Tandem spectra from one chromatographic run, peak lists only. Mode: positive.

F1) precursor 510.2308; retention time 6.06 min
83.0489 37
99.0436 34
109.0644 56
119.0852 38
135.0799 39
139.0748 36
149.0957 42
161.0955 50
163.0743 38
173.0954 42
177.0904 38
191.1050 39
411.1741 57
429.1865 40
447.2046 41
457.1763 95
475.1940 100
493.2043 44

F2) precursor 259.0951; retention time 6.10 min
97.0644 4
133.0278 100
151.0383 3
161.0227 44
189.0174 26
189.0535 4
203.0693 8
207.0280 26
213.0904 6
259.0954 16

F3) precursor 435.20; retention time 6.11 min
107.0849 50
109.0643 61
119.0852 58
123.0798 44
135.0797 47
145.1005 41
149.0957 51
151.0746 42
157.1004 43
161.0954 51
163.0753 49
173.0949 41
175.1116 46
177.0908 43
357.1685 47
371.1858 48
399.1772 57
417.1901 100

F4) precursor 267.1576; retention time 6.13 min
105.0694 14
119.0850 21
133.1006 32
145.1005 13
147.0796 13
149.0955 22
161.0955 80
161.1318 19
171.1161 16
179.1058 33
189.1264 64
203.1421 22
207.1022 13
207.1371 87
209.1162 12
231.1370 37
249.1474 100
267.1580 28

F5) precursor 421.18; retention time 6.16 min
107.0852 57
109.0645 67
119.0850 58
123.0802 73
135.0798 60
147.0800 63
149.0955 62
161.0952 69
173.0955 75
175.1111 54
187.1112 56
297.1469 66
357.1676 56
375.1781 55
385.1601 76
403.1674 100
403.2192 76
404.1714 57

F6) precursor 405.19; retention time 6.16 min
107.0853 19
109.0644 20
123.0798 18
135.0800 19
161.0961 20
175.0753 17
281.1161 20
281.1521 25
299.1263 16
299.1627 19
323.1626 18
327.1570 23
341.1730 26
359.1833 33
369.1678 31
387.1320 26
387.1803 50
405.1887 100

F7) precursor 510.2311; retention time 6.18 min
109.0645 63
121.0643 42
133.1003 48
135.0801 48
145.1006 52
161.0954 57
163.0739 46
163.1111 43
165.0903 49
173.0955 45
175.0746 44
177.0909 45
189.0901 50
193.0850 47
429.1883 53
457.1765 99
475.1913 100
493.2079 52

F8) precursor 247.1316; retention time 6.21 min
85.0282 3
119.0851 5
131.0849 4
133.1006 4
145.1006 13
147.0797 5
159.0798 4
159.1162 5
161.0955 35
163.1111 14
173.0954 4
187.1109 44
189.0901 100
201.1265 8
205.1215 6
211.1110 6
229.1214 34
247.1317 60

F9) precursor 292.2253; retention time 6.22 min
91.0538 52
200.1635 30
292.2253 100

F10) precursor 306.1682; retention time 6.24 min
123.0799 2
125.0955 3
135.1162 3
142.0492 5
154.0492 15
162.0540 2
168.0648 4
182.0802 4
189.1265 16
196.0966 2
222.1111 2
240.1375 1
242.1165 3
246.1109 2
257.1400 2
264.1580 21
288.1579 8
306.1682 100

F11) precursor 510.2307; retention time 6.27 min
107.0854 43
109.0645 38
123.0798 37
135.0798 38
145.1005 34
147.0797 36
161.0956 44
165.0904 37
179.1061 36
189.0898 42
191.1055 35
201.0903 35
217.1215 35
429.1876 39
457.1686 51
457.2326 52
475.1902 100
493.2080 34

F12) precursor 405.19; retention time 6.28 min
107.0850 24
109.0643 27
123.0800 18
135.0799 22
161.0953 17
173.0948 18
229.1214 18
243.1369 21
281.1518 19
299.1625 18
323.1624 19
327.1575 23
341.1732 27
359.1840 23
369.1680 25
387.1774 46
387.2165 22
405.1884 100

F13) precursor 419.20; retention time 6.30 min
109.0640 54
123.0797 46
135.0798 63
149.0954 39
159.1158 39
161.0952 53
173.0954 53
177.0899 38
189.0900 40
199.1107 38
225.1258 44
313.1408 50
337.1779 39
355.1513 44
373.1596 43
383.1861 61
401.1560 55
401.1983 100

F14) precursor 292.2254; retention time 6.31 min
91.0539 48
200.1635 29
292.2255 100

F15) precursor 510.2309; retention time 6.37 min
119.0852 40
121.0640 36
123.0801 46
135.0792 38
149.0960 38
161.0956 37
177.0903 50
179.1059 41
189.0904 36
191.1055 38
311.2307 100
429.1846 56
447.2018 37
457.1721 57
457.2338 38
475.1879 93
475.2360 37
493.2020 36

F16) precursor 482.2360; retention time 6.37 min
109.0641 46
123.0800 50
125.0591 44
135.0798 43
149.0956 41
151.0747 46
161.0949 51
163.0742 39
173.0952 47
177.0903 41
189.0904 44
369.1678 40
401.1558 42
401.1996 61
419.2123 55
429.1876 100
447.1576 71
447.2068 96

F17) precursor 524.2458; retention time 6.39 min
107.0848 40
109.0642 43
119.0851 39
121.1009 43
123.0801 44
135.0800 53
145.1004 38
147.0798 37
149.0950 44
163.0744 38
173.0955 39
175.0747 38
177.0890 42
191.1060 52
443.2050 44
471.1905 46
489.2103 100
507.2235 40

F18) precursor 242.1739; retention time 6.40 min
81.0696 16
95.0851 28
105.0694 15
119.0850 21
121.1005 10
123.0798 14
133.1006 19
135.1161 10
137.1317 15
147.1160 9
161.1318 100
171.1160 21
179.1422 61
189.1265 41
207.1016 10
207.1371 36
225.1474 22
242.1736 31

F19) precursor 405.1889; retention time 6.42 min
109.0644 22
123.0802 24
133.1005 25
135.0797 25
161.0960 23
173.0956 24
239.1425 23
281.1519 29
285.1463 22
327.0866 27
327.1576 34
341.1730 30
359.1835 29
369.1674 35
387.1315 29
387.1792 64
387.2235 25
405.1890 100

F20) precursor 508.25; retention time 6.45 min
109.0641 47
119.0851 40
123.0795 43
133.1006 38
135.0799 41
161.0958 44
173.0954 37
177.0902 40
189.0903 38
191.1056 38
409.1987 39
427.1693 38
427.2182 46
445.1821 37
455.2054 82
473.1602 70
473.2261 100
491.2368 52

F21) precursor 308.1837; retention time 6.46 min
109.1007 4
123.0307 4
123.1162 2
136.0387 3
137.1318 9
142.0492 5
154.0491 73
168.0647 18
182.0803 11
196.0957 3
216.1009 7
230.1165 6
234.1114 3
244.1320 8
259.1553 5
290.1733 49
308.1837 100

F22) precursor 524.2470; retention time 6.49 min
93.0696 36
97.0642 38
107.0849 38
109.0643 39
119.0851 44
123.0799 36
137.0954 38
145.1003 37
161.0955 43
165.0903 38
177.0901 59
191.1061 41
205.1217 38
207.1010 36
443.2052 36
471.1870 49
471.2384 46
489.2137 100

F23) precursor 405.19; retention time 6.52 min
109.0645 17
119.0849 21
149.0954 19
161.0951 19
191.1058 18
203.1050 18
267.1369 18
281.1522 19
299.1627 18
309.1467 23
327.1574 26
341.1738 27
359.1863 22
369.1682 31
387.1772 45
387.2173 19
388.1831 23
405.1880 100

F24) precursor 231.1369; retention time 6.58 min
143.0851 4
155.0849 3
157.1004 6
167.1617 3
171.1161 13
185.1317 44
189.1267 3
195.1158 4
198.1030 61
213.1265 100
213.1669 16
231.1370 59

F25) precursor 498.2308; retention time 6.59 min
95.0853 35
107.0850 36
109.0645 43
119.0852 40
123.0797 44
135.0799 47
139.0748 41
165.0904 49
173.0956 38
177.0905 35
191.1064 48
217.1212 35
403.1744 38
417.1894 37
445.1703 53
445.2339 57
463.1897 100
481.2065 40

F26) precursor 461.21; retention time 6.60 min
107.0852 78
109.0645 86
119.0850 77
123.0800 84
133.1006 80
135.0799 88
163.0745 63
165.0905 62
173.0957 66
175.0746 62
177.0903 86
187.1108 62
189.0900 90
199.1107 71
211.1109 65
243.1359 60
425.1923 69
443.2052 100

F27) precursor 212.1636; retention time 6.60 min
79.0540 21
81.0696 87
83.0853 18
91.0538 20
93.0695 83
95.0851 33
97.0644 23
107.0850 31
111.0799 16
117.0693 25
131.0849 26
133.1005 30
135.1161 50
149.1318 97
159.1161 100
177.1266 49
195.1369 22
212.1633 26

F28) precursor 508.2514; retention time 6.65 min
107.0849 43
109.0642 38
135.0798 53
151.0749 39
161.0953 40
163.0745 39
187.1117 39
189.0901 37
191.1068 40
201.0907 36
205.1214 39
409.1981 40
427.2128 46
437.1864 40
455.2057 56
473.1735 62
473.2225 100
491.2303 38

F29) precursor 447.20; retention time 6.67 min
109.0643 25
121.1006 18
123.0798 28
135.0800 24
149.0957 21
163.0746 18
173.0952 19
175.1116 20
177.0901 23
187.1103 21
189.0899 17
215.1055 17
243.1371 18
383.1822 18
401.1931 18
429.1795 32
429.2365 30
447.2001 100

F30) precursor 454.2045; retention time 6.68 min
151.0746 33
161.0956 34
313.1781 37
327.1573 32
331.1520 39
341.1710 33
355.1891 40
359.1456 44
373.1603 57
373.2029 60
377.1566 34
391.1696 50
401.1465 47
401.1981 77
419.1582 100
419.2163 79
437.1719 60
437.2209 33

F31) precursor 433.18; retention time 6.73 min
107.0851 27
119.0846 25
121.1005 27
135.0803 27
145.1011 28
149.0956 23
161.0954 37
173.0954 26
175.1113 27
177.0905 24
201.0910 25
327.1571 28
355.1514 24
369.2045 27
397.2028 27
415.1365 47
415.2185 50
433.1808 100

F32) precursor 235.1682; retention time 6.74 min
81.0697 3
105.0694 3
109.0643 5
109.1007 86
121.0642 12
127.1112 4
133.1005 3
135.0798 47
147.0797 17
159.1161 3
161.0954 66
175.1110 5
199.1472 4
217.1578 67
235.1682 100

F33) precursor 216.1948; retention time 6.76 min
81.0697 28
83.0853 44
93.0695 12
95.0851 20
97.0643 16
97.1008 34
107.0851 31
109.1006 9
111.0800 18
121.1006 25
123.1162 8
125.0955 14
135.1162 9
139.1111 7
163.1474 100
181.1579 52
198.1842 23
216.1947 9

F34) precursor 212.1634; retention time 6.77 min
79.0541 27
81.0696 98
83.0853 16
91.0538 22
93.0695 83
95.0851 32
97.0643 24
107.0851 34
111.0799 14
117.0693 21
121.1005 24
131.0849 23
133.1005 31
135.1162 46
149.1318 100
159.1161 90
177.1265 45
195.1370 31

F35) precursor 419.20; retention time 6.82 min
95.0851 34
107.0850 39
109.0642 58
119.0850 37
123.0797 43
133.1006 36
135.0799 50
161.0952 37
173.0956 33
187.1112 33
295.1674 33
323.1623 30
355.1895 35
359.1845 32
373.2003 41
383.1812 50
401.1940 68
419.2032 100

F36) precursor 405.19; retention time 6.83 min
95.0852 23
109.0643 22
123.0797 24
135.0799 24
161.0958 22
173.0956 25
185.0954 22
187.1116 22
299.1619 23
327.1575 26
341.1736 24
345.1685 22
359.1831 26
369.1674 29
369.2047 25
387.1783 54
387.2165 22
405.1888 100

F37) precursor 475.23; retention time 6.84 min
95.0854 66
107.0850 82
109.0643 70
119.0852 69
121.1006 69
123.0800 100
133.1009 69
135.0797 82
145.1004 63
147.0798 59
149.0957 79
151.0749 62
159.1163 73
161.0950 83
175.1114 74
179.1056 58
187.1105 70
457.2216 64

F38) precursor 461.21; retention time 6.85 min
107.0849 56
109.0644 45
121.1007 42
123.0799 56
133.1005 49
135.0798 43
145.1003 50
147.0796 46
149.0955 43
165.0899 49
175.0750 52
177.0902 50
191.1060 55
201.0899 45
383.1849 42
397.1990 47
425.1885 86
443.2012 100

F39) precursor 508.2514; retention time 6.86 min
107.0851 40
123.0795 44
133.1006 38
135.0797 50
149.0950 50
151.0752 40
159.1156 39
161.0951 47
165.0905 41
173.0958 48
177.0900 41
187.1113 41
189.0904 38
191.1054 49
203.1062 51
455.1958 86
473.2191 100
491.2332 46

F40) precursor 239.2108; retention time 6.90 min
75.0552 11
83.0852 1
157.1329 17
239.2107 100

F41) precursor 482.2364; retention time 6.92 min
109.0645 48
119.0852 42
121.0644 34
123.0796 37
135.0802 52
165.0903 38
175.1109 36
191.1053 44
203.1068 39
355.1888 39
369.1705 37
387.1798 41
401.1940 48
419.2061 34
429.1817 95
429.2317 41
447.1977 100
465.2165 40

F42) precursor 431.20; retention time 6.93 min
81.0698 40
95.0852 46
107.0851 43
109.0643 54
123.0799 59
135.0800 59
147.0797 37
157.1007 38
161.0956 41
173.0959 46
177.0903 42
203.1055 38
229.1209 39
353.1734 38
367.1888 43
395.1817 54
413.1915 100
413.2343 46

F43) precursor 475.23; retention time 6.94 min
107.0848 100
109.0644 83
119.0852 78
121.1005 86
123.0799 94
133.1009 73
135.0797 89
137.0956 68
145.1005 87
149.0957 67
161.0953 71
163.0747 72
173.0961 92
175.1111 67
187.1112 81
189.0899 81
201.1267 64
457.2242 84

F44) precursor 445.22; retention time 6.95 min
95.0852 43
105.0695 36
107.0852 45
109.0643 54
119.0851 52
123.0800 49
133.1007 43
135.0796 62
147.0800 38
149.0955 41
159.0800 35
159.1161 37
173.0954 46
187.1112 44
381.2065 62
399.2173 35
409.1993 58
427.2137 100

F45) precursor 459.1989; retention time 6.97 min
93.0695 41
95.0488 43
107.0851 44
109.0645 56
119.0850 45
123.0801 51
133.1006 46
135.0797 55
145.1004 53
161.0953 60
165.0903 43
173.0952 50
177.0904 44
187.1109 47
189.0903 48
397.1972 56
425.1864 59
443.2012 100

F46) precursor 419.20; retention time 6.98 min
95.0850 47
107.0852 49
109.0641 57
119.0851 40
121.1006 39
123.0797 59
149.0957 46
157.1008 39
159.1161 38
161.0953 45
173.0956 49
177.0898 55
285.1475 40
341.1740 44
355.1920 44
373.1997 41
383.1830 55
401.1940 100

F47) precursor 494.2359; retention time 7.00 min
109.0642 39
119.0849 39
121.1008 40
123.0797 46
133.1007 44
135.0796 49
149.0954 46
151.0748 38
175.1107 40
177.0904 43
191.1059 35
203.1059 38
413.1929 65
431.2080 39
441.2360 56
459.1936 100
459.2437 47
477.2131 55

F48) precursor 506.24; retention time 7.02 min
95.0852 43
107.0851 51
135.0799 52
161.0954 45
163.1109 43
187.1113 49
189.0901 53
191.1055 48
215.1060 43
425.1846 56
443.2013 47
453.1837 49
453.2342 56
471.1874 100
471.2544 67
489.1996 59
489.2485 46
506.2437 60

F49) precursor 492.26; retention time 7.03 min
95.0852 41
107.0850 39
119.0850 34
121.1007 41
133.1005 35
135.0797 41
145.1007 33
149.0959 42
161.0954 33
177.0901 43
203.1057 34
393.2043 33
411.2228 53
439.2141 69
457.1690 100
457.2339 67
475.1797 55
475.2337 58

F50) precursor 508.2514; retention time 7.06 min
107.0851 37
121.1004 41
123.0799 34
133.1003 39
145.1004 37
149.0954 40
157.1009 34
165.0905 33
173.0949 41
175.1116 37
191.1057 33
409.1959 43
413.1954 37
427.2098 35
455.1968 64
455.2484 37
473.2146 100
491.2338 48

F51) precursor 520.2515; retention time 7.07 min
95.0852 41
107.0851 41
109.0645 54
119.0849 37
121.0645 35
121.1008 35
135.0804 44
159.1165 40
161.0954 37
171.1160 38
175.0749 42
189.0903 41
203.1055 40
457.2211 39
467.1937 56
467.2466 40
485.2120 100
503.2157 83

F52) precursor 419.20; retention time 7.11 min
107.0849 45
119.0850 42
121.1006 40
123.0795 37
133.1005 43
135.0799 44
145.1006 41
149.0958 48
161.0956 38
177.0905 41
187.1112 39
189.0914 36
201.1263 36
355.1891 51
359.1837 39
373.2000 51
383.1810 41
401.1955 100

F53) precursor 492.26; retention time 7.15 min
107.0850 38
119.0852 39
133.1010 38
135.0798 38
137.0956 39
161.0954 45
189.0910 38
203.1057 40
213.1268 84
214.1302 60
411.1745 87
413.1937 55
429.1794 44
439.2095 46
457.1658 49
457.2292 100
474.2353 56
475.1834 83

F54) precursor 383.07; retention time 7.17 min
288.1239 5
289.1320 80
303.1475 12
383.0739 100

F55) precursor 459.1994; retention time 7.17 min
107.0850 74
119.0852 64
121.1008 83
123.0800 82
133.1004 83
135.0796 83
149.0958 100
161.0956 71
165.0905 67
173.0953 60
175.1111 80
189.0903 69
191.1058 64
201.1267 62
203.1064 69
423.2183 75
441.1751 76
441.2353 78

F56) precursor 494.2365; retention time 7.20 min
109.0646 45
119.0852 51
121.1011 47
123.0800 47
133.1005 46
135.0799 44
161.0957 47
165.0906 45
189.0902 55
191.1059 46
399.1755 48
413.1897 62
431.2060 57
441.1730 46
441.2355 83
459.1891 100
459.2532 78
477.2086 87

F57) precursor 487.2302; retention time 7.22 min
93.0696 64
107.0851 86
109.0644 100
109.1009 66
119.0852 81
121.1005 75
123.0798 75
131.0852 65
135.0797 78
137.0954 66
145.1008 72
147.1164 75
159.0798 66
159.1165 67
161.0957 66
175.1115 76
189.0902 73
469.2190 78

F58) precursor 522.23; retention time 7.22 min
95.0855 45
97.0645 39
109.0642 54
119.0849 42
121.1008 52
123.0797 56
133.1006 42
135.0799 43
149.0954 47
161.0952 51
175.1108 60
187.1115 45
189.0901 43
201.0898 40
203.1058 40
469.2165 100
487.2336 98
505.2418 42

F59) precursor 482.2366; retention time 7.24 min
95.0852 35
107.0852 41
119.0849 43
121.1007 40
123.0797 42
133.1008 35
135.0797 40
159.1163 35
161.0954 37
165.0903 32
179.1059 34
387.1773 44
401.1910 43
415.1735 36
419.2048 34
429.1802 51
429.2291 40
447.1980 100

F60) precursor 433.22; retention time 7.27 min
95.0851 47
107.0851 61
109.0643 62
109.1008 53
119.0852 60
121.1008 56
123.0800 54
135.0797 57
137.0956 49
151.0749 47
161.0956 48
163.1113 49
173.0951 52
175.1114 47
337.1782 46
369.2050 49
397.1986 62
415.2101 100

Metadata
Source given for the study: environmental samples
Mass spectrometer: Q Exactive
Method: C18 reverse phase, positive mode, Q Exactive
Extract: solid phase extraction (PPL), methanol
Setting: Amazon rain-forest soil
Material: soil dissolved organic matter
Title: Soil DOM
Tags: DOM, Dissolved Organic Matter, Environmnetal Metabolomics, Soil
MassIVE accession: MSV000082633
